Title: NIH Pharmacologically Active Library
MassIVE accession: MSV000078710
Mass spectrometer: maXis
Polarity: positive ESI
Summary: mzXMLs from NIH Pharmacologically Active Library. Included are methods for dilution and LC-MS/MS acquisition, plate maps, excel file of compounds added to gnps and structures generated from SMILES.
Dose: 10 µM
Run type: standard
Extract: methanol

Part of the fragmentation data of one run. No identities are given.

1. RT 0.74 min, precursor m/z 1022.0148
- abundant, above 33% of base peak: 943.9950
- less abundant, 8-33%: 202.9769; 586.9150; 603.8541; 627.1301; 661.7066; 731.7142; 742.6518; 803.0064; 808.1697; 811.0977; 897.0286; 913.9900; 920.9048; 944.0855; 946.0065
- low abundance, below 8%: 972.3021

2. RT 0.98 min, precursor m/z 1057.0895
- abundant, above 33% of base peak: 943.9920
- less abundant, 8-33%: 136.0731; 260.9364; 340.8349; 349.1452; 353.2556; 364.9321; 555.8123; 592.9909; 628.5656; 631.7182; 673.7662; 703.5835; 708.9046; 721.2309; 733.8306; 794.1355; 811.4026; 870.5966; 880.0241; 881.0400; 881.4181; 904.6021; 925.6874; 944.9845; 946.0052; 949.6880; 949.7984; 1021.8843
- low abundance, below 8%: 978.0687; 978.4048

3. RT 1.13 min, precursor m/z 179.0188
- abundant, above 33% of base peak: 101.0031; 103.0001
- low abundance, below 8%: 155.4270

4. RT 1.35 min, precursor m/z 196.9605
- abundant, above 33% of base peak: 120.9268; 120.9465; 138.9469; 156.9609; 158.9176; 176.9610
- less abundant, 8-33%: 194.9393

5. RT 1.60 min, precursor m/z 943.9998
- abundant, above 33% of base peak: 221.8150; 326.6697; 328.0778; 373.0876; 422.8827; 557.2450; 578.6553; 613.8825; 628.2468; 644.0950; 668.7700; 699.7145; 749.7794; 756.9797; 798.1068; 808.5033; 846.6165; 944.0119
- less abundant, 8-33%: 642.5805

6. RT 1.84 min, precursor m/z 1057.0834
- abundant, above 33% of base peak: 107.9649; 943.9799
- less abundant, 8-33%: 136.0751; 645.1347; 731.8956; 746.1798; 777.9912; 799.7028; 859.5435; 875.9244; 944.0619; 944.9673; 945.0128; 945.9788; 1012.0325; 1032.8944
- low abundance, below 8%: 711.3702; 945.8390

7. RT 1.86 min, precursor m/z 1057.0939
- abundant, above 33% of base peak: 136.0692; 367.0644; 659.6951; 676.7245; 722.1987; 942.5557; 944.0004
- less abundant, 8-33%: 393.9106; 410.9709; 747.7308; 879.9827; 929.0088; 945.0321; 950.8660; 1039.5972
- low abundance, below 8%: 118.8913

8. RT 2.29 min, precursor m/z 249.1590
- abundant, above 33% of base peak: 89.0337; 130.1536; 136.0726
- less abundant, 8-33%: 84.9151; 104.0148; 136.9569; 156.8897; 196.9123

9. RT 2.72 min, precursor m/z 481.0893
- abundant, above 33% of base peak: 235.0082; 252.0354; 254.0320
- less abundant, 8-33%: 107.9609; 124.9876; 126.8862; 134.0790; 141.0206; 161.0197; 173.0224; 205.8707; 218.9369; 236.0105; 236.9989; 238.0155; 243.0904; 244.9310; 255.0111; 255.0397; 256.9585; 300.9884; 331.9715; 335.1631; 354.9671; 374.1990; 382.8224
- low abundance, below 8%: 236.7705; 239.3008; 252.1350; 252.8973

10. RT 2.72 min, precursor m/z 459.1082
- abundant, above 33% of base peak: 171.0047; 230.0561; 232.0520
- less abundant, 8-33%: 83.8782; 115.9999; 117.0602; 152.8226; 160.9869; 163.0135; 173.0069; 180.2328; 201.9797; 213.0285; 229.0493; 230.9933; 231.0690; 257.7312; 262.9723; 279.9737; 293.0034; 322.9639; 331.2257; 340.2068; 341.2208; 385.9246
- low abundance, below 8%: 45.9313; 103.0182; 172.0029; 173.0774; 221.1217; 275.2646; 286.3269; 294.0810

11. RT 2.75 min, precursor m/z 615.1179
- abundant, above 33% of base peak: 203.0007
- less abundant, 8-33%: 117.0430; 119.0454; 139.0328; 161.0146; 170.8562; 203.1099; 203.9987; 218.9457; 252.0528; 298.9407; 308.9617; 319.0363; 319.0508; 320.0531; 360.9695; 386.0066; 403.0045; 435.0150; 453.8478; 498.8831; 509.0974; 533.0344; 535.7721; 591.0971
- low abundance, below 8%: 277.0075; 341.0221; 394.2464

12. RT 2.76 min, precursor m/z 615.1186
- abundant, above 33% of base peak: 203.0029
- less abundant, 8-33%: 139.0316; 165.0604; 202.9056; 204.0047; 227.0594; 236.9756; 289.0070; 318.0429; 319.0486; 446.1592; 447.3413
- low abundance, below 8%: 45.0359; 118.0139; 159.9002; 180.8049; 205.0034; 218.9515; 219.9570; 233.0821; 235.0065; 277.0174; 295.9063; 319.1335; 320.2260; 323.0066; 341.0331; 358.9793; 361.2417; 415.0008; 428.3636; 434.9925; 496.0285; 498.8429; 531.9458; 550.0320

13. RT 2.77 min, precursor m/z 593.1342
- abundant, above 33% of base peak: 99.0423; 100.0481; 117.0570; 161.0141; 181.0223; 282.1089; 301.1267
- less abundant, 8-33%: 89.9712; 139.0233; 154.9359; 184.0145; 269.1371; 281.0569; 296.9549; 297.0612; 336.9873; 468.9301; 548.2596; 554.8458
- low abundance, below 8%: 152.0018

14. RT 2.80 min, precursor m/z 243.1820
- abundant, above 33% of base peak: 102.0927; 123.1153; 184.1712
- less abundant, 8-33%: 65.0476; 70.0058; 95.0834; 101.8900; 104.0957; 128.1087; 129.1132; 130.0602; 136.9217; 159.0909; 171.0957; 185.0826; 186.9149; 216.1949

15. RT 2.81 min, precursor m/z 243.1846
- abundant, above 33% of base peak: 102.0907
- less abundant, 8-33%: 59.9953; 103.0485; 103.0980; 112.9262; 123.1160; 128.1232; 129.0386; 182.9524; 184.0876
- low abundance, below 8%: 88.1231; 95.0864; 101.0240; 101.9926; 121.0736; 128.1100; 128.1146; 128.9459; 129.1132; 134.9747; 138.9648; 144.0932; 147.0614; 156.1374; 157.0667; 167.0636; 170.0768; 171.0540; 182.0007; 184.1740; 185.0881; 194.8978

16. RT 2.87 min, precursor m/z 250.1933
- abundant, above 33% of base peak: 104.9544; 116.1060; 120.8349; 171.0982; 234.9645
- less abundant, 8-33%: 113.9330; 144.9953; 166.8886; 174.0895; 180.9174; 198.9306

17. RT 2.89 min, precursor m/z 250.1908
- abundant, above 33% of base peak: 102.0920; 116.1054; 123.1157
- less abundant, 8-33%: 95.0923; 101.0001; 103.1072; 117.0991; 124.0837; 128.1033; 142.1243; 142.1433; 145.0530; 155.0724; 155.1294; 167.1666; 197.1691; 198.1456; 202.1072; 216.9538; 228.9652; 233.1493

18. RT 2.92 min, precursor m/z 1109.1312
- abundant, above 33% of base peak: 188.1181
- less abundant, 8-33%: 144.0814; 189.1224; 922.0121
- low abundance, below 8%: 71.8902; 82.9965; 90.9158; 114.0011; 128.0548; 130.1489; 145.0721; 159.0878; 171.0961; 172.0996; 179.0937; 188.8465; 190.0793; 190.1115; 191.1180; 253.0715; 345.2180; 436.1020; 480.7185; 513.9639; 606.6642; 634.7235; 790.9868; 803.8237; 847.2474; 848.2674; 924.0717; 937.6558; 981.4395

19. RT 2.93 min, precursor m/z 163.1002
- abundant, above 33% of base peak: 117.0588; 146.0581; 158.0583; 160.0753
- less abundant, 8-33%: 60.9891; 67.9840; 89.0392; 91.0525; 91.9664; 108.0820; 116.0460; 118.0566; 121.1525; 132.0403; 142.0791; 145.0577; 146.9142; 147.0590; 148.0369; 153.0663; 159.0734; 161.0753
- low abundance, below 8%: 121.8479; 159.1839

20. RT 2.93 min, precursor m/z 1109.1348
- abundant, above 33% of base peak: 188.1169
- less abundant, 8-33%: 121.1569; 133.0829; 145.0721; 157.0939; 186.0859; 186.1158; 189.1197; 193.0793; 194.0374; 333.0968; 335.0977; 537.9491; 538.5586; 560.7361; 562.5333; 659.1024; 782.6847; 803.6880; 811.0853; 877.9825; 885.9208; 898.5900; 921.9912; 943.9496; 981.9381; 1015.9506
- low abundance, below 8%: 93.9159; 144.0718; 175.8061; 535.1414; 563.1802; 988.3163

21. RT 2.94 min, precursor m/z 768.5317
- abundant, above 33% of base peak: 102.0930; 198.0363; 338.9049; 424.4965; 458.8226; 467.3415; 468.8142; 518.3273; 518.8939; 523.7701; 536.8694; 568.7581; 574.5112; 586.3840; 589.0089; 589.1103; 601.1908; 631.0781
- less abundant, 8-33%: 107.9857; 521.6814; 760.9379

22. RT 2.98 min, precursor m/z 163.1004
- abundant, above 33% of base peak: 117.0578; 118.0639; 145.0515; 146.0603; 160.0753
- less abundant, 8-33%: 59.0310; 82.1139; 91.0527; 93.0709; 96.0826; 103.0565; 111.1187; 112.1006; 116.0505; 130.0664; 131.0667; 142.0671; 147.0634; 147.0689; 149.0490; 156.0691; 157.0713; 158.0585; 159.0667

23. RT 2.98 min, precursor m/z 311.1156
- abundant, above 33% of base peak: 96.0533; 103.0585; 105.0666; 117.0687; 118.1372; 119.0801; 127.0588; 128.0613; 131.0471; 133.0680; 134.1042; 141.0578; 142.0790; 143.0938; 145.0653; 147.1216; 153.0883; 155.0722; 155.1069; 157.0670; 159.0807; 161.0625; 162.0618; 162.1023; 165.0782; 169.1019; 185.0987; 188.0757; 191.0902; 201.0833; 205.0061; 205.0489; 219.1194; 233.0730; 255.1429
- less abundant, 8-33%: 107.0857

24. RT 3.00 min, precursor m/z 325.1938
- abundant, above 33% of base peak: 160.0744; 161.0815; 172.0729; 184.0739; 307.1813; 325.1892
- less abundant, 8-33%: 95.1058; 105.0870; 118.0615; 136.1112; 138.1284; 148.1156; 167.0655; 173.0809; 174.0875; 183.0673; 184.1037; 185.0799; 186.0866; 193.0820; 195.1090; 197.0599; 198.0914; 199.0908; 202.0839; 215.1398; 216.0720; 226.1200; 248.1059; 251.1163; 253.1305; 254.1490; 264.1316; 265.1361; 266.1337; 279.1508

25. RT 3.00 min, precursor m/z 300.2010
- abundant, above 33% of base peak: 143.0955; 145.0503; 159.0644; 216.1217
- less abundant, 8-33%: 95.0844; 99.0492; 102.0899; 110.8797; 112.0965; 115.0383; 116.1023; 117.0667; 123.0769; 123.1134; 126.0580; 140.9851; 156.1054; 162.0695; 166.1541; 170.0741; 184.0956; 191.9966; 196.9286; 200.8809; 202.1000; 202.1057; 203.1099; 216.1598; 217.1266; 225.9004; 227.1346; 228.1225; 242.1355; 245.1597; 272.1758; 284.1855

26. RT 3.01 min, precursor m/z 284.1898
- abundant, above 33% of base peak: 123.1194; 145.0489; 202.1052
- less abundant, 8-33%: 99.0433; 101.0240; 102.0931; 103.9536; 139.1032; 144.0622; 146.0686; 147.0614; 158.9679; 162.0746; 162.9703; 181.8852; 183.1113; 203.1071; 204.1181; 205.0776; 214.9530; 216.1423; 218.8486; 227.1435; 228.1285; 245.1521; 253.1568; 255.1718
- low abundance, below 8%: 145.9339; 146.0494; 202.8405; 205.1346

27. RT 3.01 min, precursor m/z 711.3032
- abundant, above 33% of base peak: 369.1022; 387.1131; 388.1092; 389.1123; 405.1204; 407.1207
- less abundant, 8-33%: 120.8612; 132.0539; 147.9993; 156.9841; 161.9099; 189.9777; 260.1974; 269.0089; 271.0081; 278.0255; 281.0136; 296.9928; 307.1794; 308.0493; 322.0488; 323.1713; 326.1946; 332.0513; 345.0624; 374.0912; 385.0219; 390.1179; 406.1161; 408.1231; 467.1821; 510.9134; 533.1218; 560.9103; 567.3679; 654.8678

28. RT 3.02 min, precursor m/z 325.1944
- abundant, above 33% of base peak: 160.0748; 172.0752; 186.0927; 307.1782; 325.1915
- less abundant, 8-33%: 110.0969; 117.0564; 136.1105; 166.1193; 167.0733; 169.0558; 170.0561; 173.0837; 174.0906; 184.0755; 185.0760; 186.0521; 188.0696; 189.0782; 196.0737; 197.0803; 198.0875; 199.0869; 202.0854; 206.0895; 210.0900; 225.1062; 226.1186; 227.1187; 239.1211; 250.1134; 251.1166; 253.1309; 261.1113; 297.1895; 308.1832

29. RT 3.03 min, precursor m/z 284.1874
- abundant, above 33% of base peak: 145.0480; 202.1075
- less abundant, 8-33%: 67.0077; 93.1286; 99.0451; 101.0240; 101.8961; 123.0968; 123.1159; 124.0459; 124.1191; 126.0551; 140.1427; 143.0926; 146.0446; 154.9880; 173.0329; 180.9951; 191.0173; 193.0239; 203.1143; 207.0117; 208.0181; 222.1350; 225.0516; 228.1159; 254.1871; 271.1654; 281.9185
- low abundance, below 8%: 96.0905; 102.0890; 181.0460; 204.0385

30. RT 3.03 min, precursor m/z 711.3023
- abundant, above 33% of base peak: 387.1090; 389.1088; 405.1252; 407.1162
- less abundant, 8-33%: 163.9653; 169.9417; 216.1071; 224.9232; 265.0906; 266.8206; 273.0269; 280.0169; 302.2016; 304.0451; 307.2080; 325.1876; 332.0658; 342.0926; 347.8665; 348.7770; 351.0966; 357.9432; 359.0653; 369.0967; 388.1105; 389.2670; 392.1153; 404.9768; 406.1268; 408.0909; 408.1263; 461.2300; 489.9788; 523.0276; 569.3940; 711.3060

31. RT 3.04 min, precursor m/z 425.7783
- abundant, above 33% of base peak: 123.1175; 124.1147; 140.0037; 141.9391; 142.0530; 143.0939; 145.0465; 166.9427; 168.0426; 172.9046; 174.1001; 182.0463; 184.1307; 200.1171; 202.1082; 244.1124; 245.1590; 284.1889; 285.1826; 286.1820; 297.6860; 316.9401; 324.2218; 403.2204; 406.2796; 425.7808
- less abundant, 8-33%: 66.0418; 147.0493; 166.1617; 178.9951; 189.8899; 285.6839; 314.8000; 415.8107

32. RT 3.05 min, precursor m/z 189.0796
- abundant, above 33% of base peak: 117.0585; 118.0670; 145.0526; 146.0604; 160.0745; 174.0521
- less abundant, 8-33%: 90.0392; 91.0544; 115.0597; 117.0882; 119.0672; 128.0502; 128.9640; 129.0589; 130.0620; 132.0380; 137.8899; 140.1710; 147.0672; 148.0502; 149.0546; 155.8913; 158.0583; 159.0633; 160.0471; 161.0793; 162.0493; 164.8611; 175.0634; 189.0817
- low abundance, below 8%: 175.0205

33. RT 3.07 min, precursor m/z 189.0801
- abundant, above 33% of base peak: 47.0563; 117.0584; 118.0642; 145.0540; 146.0534; 160.0710; 174.0555
- less abundant, 8-33%: 89.0354; 93.9448; 103.0546; 110.9719; 116.0482; 116.8385; 118.1048; 118.9675; 119.0715; 119.9505; 121.9666; 129.0589; 142.0696; 147.0662; 148.0454; 148.0817; 158.0558; 161.0450; 174.0765; 177.0486; 189.0762
- low abundance, below 8%: 91.0487

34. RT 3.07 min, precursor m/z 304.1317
- abundant, above 33% of base peak: 129.0503; 145.0763; 157.0752; 158.0767; 185.0937; 186.0967; 244.1055
- less abundant, 8-33%: 67.0501; 70.0508; 96.0885; 97.0665; 101.1240; 110.0576; 118.0667; 123.1211; 128.0479; 131.0541; 131.0723; 132.0814; 143.0549; 144.0639; 144.0800; 145.0529; 159.0995; 172.0864; 174.0791; 176.0383; 178.0988; 185.1910; 198.0811; 199.0824; 214.1359; 227.1436; 240.1006; 241.1022; 246.1192

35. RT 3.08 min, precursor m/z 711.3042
- abundant, above 33% of base peak: 236.1278; 387.1117; 388.1109; 389.1177; 405.1208; 407.1145
- less abundant, 8-33%: 167.1845; 177.9607; 242.0117; 242.1665; 243.1897; 251.1689; 253.0904; 259.0429; 266.8466; 278.1616; 296.9448; 303.3445; 307.1821; 319.0342; 333.0882; 346.8209; 369.1112; 380.0625; 385.0805; 386.6679; 387.0045; 403.1085; 406.1289; 408.1272; 482.8195; 491.3897; 495.8648; 531.9645; 580.1926; 628.9947

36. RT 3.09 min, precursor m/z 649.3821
- abundant, above 33% of base peak: 160.9818; 190.9226; 198.0839; 208.9291; 213.0779; 325.1932; 326.1982; 327.2199; 391.2094; 393.4525; 428.9161; 457.3911; 487.1941; 489.0981; 496.9247; 507.1952
- less abundant, 8-33%: 181.0139; 252.9922; 297.1986; 308.1751; 326.1623; 392.7343; 464.7419; 479.8197; 500.0042; 503.2137
- low abundance, below 8%: 332.2690

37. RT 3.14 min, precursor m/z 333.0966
- abundant, above 33% of base peak: 157.0768; 200.1098
- less abundant, 8-33%: 107.0672; 118.0594; 129.0435; 131.0655; 133.0048; 142.1194; 142.9915; 153.9442; 156.0827; 158.0773; 158.9177; 159.0909; 174.0633; 185.1043; 188.1441; 219.1667
- low abundance, below 8%: 157.2012; 267.0808

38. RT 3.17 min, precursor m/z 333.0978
- abundant, above 33% of base peak: 115.0363; 120.0540; 120.9533; 129.0455; 131.0667; 157.0789; 158.0784; 161.0552; 171.8464; 173.8430; 179.8003; 185.0927; 196.0444; 200.1138; 278.8992; 290.9054
- less abundant, 8-33%: 81.9572; 93.0595; 101.9504; 119.0519; 121.0605; 142.0558; 169.0712; 171.0958; 184.0877; 184.1120; 186.0969; 187.1165; 203.1271; 229.0736; 235.0556; 270.8282; 272.2089; 312.9279; 317.2062; 331.1853

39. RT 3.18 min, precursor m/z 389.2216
- abundant, above 33% of base peak: 246.1264; 274.1154
- less abundant, 8-33%: 74.9375; 120.0836; 154.9535; 161.1386; 163.1051; 168.0763; 174.0556; 175.1259; 186.0914; 187.0924; 198.0952; 201.0983; 202.8322; 203.1189; 211.0867; 213.0919; 213.1158; 215.0611; 229.0936; 230.0960; 241.0870; 247.1265; 248.8936; 256.1010; 266.9607; 271.0935; 275.1188; 278.1319; 288.1361; 311.1033; 315.9986; 316.1366; 333.1097; 345.1848

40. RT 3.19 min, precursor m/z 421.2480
- abundant, above 33% of base peak: 100.0735; 196.1028; 212.0649; 215.1160; 239.1174; 241.1101; 271.1420; 272.1393; 300.1343; 330.1799
- less abundant, 8-33%: 83.9821; 119.0801; 127.0857; 141.1004; 143.0733; 143.1119; 156.0800; 169.0661; 170.0953; 187.0938; 188.0715; 196.0719; 201.1034; 203.1193; 213.1013; 219.0967; 227.1151; 229.0982; 230.1333; 255.1057; 257.1320; 273.1347; 273.1434; 274.1207; 298.1222; 375.7787
